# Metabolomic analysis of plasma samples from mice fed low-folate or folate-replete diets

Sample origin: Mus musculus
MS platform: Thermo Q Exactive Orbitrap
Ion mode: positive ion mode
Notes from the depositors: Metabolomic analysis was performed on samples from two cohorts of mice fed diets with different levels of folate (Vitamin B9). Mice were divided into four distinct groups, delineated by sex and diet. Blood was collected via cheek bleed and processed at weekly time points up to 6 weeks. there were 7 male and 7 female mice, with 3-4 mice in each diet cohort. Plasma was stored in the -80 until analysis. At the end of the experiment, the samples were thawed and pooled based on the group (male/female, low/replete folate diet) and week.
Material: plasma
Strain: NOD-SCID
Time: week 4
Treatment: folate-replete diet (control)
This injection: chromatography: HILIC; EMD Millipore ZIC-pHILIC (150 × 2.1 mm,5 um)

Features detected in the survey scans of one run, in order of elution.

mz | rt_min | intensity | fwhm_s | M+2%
183.102 | 4.40 | 8.9e4 | 54 | -
127.050 | 4.40 | 8.4e4 | 19 | -
792.588 | 4.40 | 7.2e4 | 12 | -
136.062 | 4.42 | 5.6e5 | 14 | -
176.082 | 4.42 | 2.9e5 | 25 | -
176.038 | 4.42 | 2.0e5 | 21 | -
112.076 | 4.42 | 1.3e5 | 32 | -
195.088 | 4.42 | 8.7e4 | 42 | -
217.118 | 4.44 | 4.0e5 | 29 | -
160.097 | 4.44 | 3.3e5 | 33 | -
164.092 | 4.44 | 1.7e5 | 17 | -
775.392 | 4.44 | 1.1e5 | 15 | -
115.075 | 4.44 | 9.3e4 | 50 | -
96.044 | 4.44 | 7.9e4 | 15 | -
212.079 | 4.44 | 7.3e4 | 6 | -
100.076 | 4.46 | 4.6e5 | 31 | -
271.092 | 4.46 | 2.3e5 | 17 | -
87.175 | 4.46 | 1.8e5 | 6 | -
366.210 | 4.46 | 1.3e5 | 15 | -
92.082 | 4.46 | 1.3e5 | 8 | -
92.732 | 4.46 | 7.9e4 | 8 | -
128.953 | 4.46 | 7.8e4 | 15 | -
191.093 | 4.46 | 7.4e4 | 13 | -
88.039 | 4.46 | 7.3e4 | 19 | -
244.119 | 4.46 | 7.1e4 | 11 | -
84.285 | 4.48 | 8.8e5 | 31 | -
207.124 | 4.48 | 3.2e5 | 203 | -
805.072 | 4.48 | 7.8e4 | 6 | -
126.103 | 4.50 | 7.7e5 | 5 | -
103.087 | 4.50 | 4.2e5 | 4 | -
151.097 | 4.50 | 3.9e5 | 6 | -
97.076 | 4.50 | 2.6e5 | 5 | -
137.082 | 4.50 | 2.5e5 | 5 | -
138.103 | 4.50 | 2.1e5 | 10 | -
90.066 | 4.50 | 2.0e5 | 19 | -
138.066 | 4.50 | 1.3e5 | 99 | -
163.098 | 4.50 | 1.3e5 | 73 | -
80.049 | 4.50 | 1.1e5 | 87 | -
127.087 | 4.50 | 9.0e4 | 46 | -
189.123 | 4.50 | 7.1e4 | 8 | -
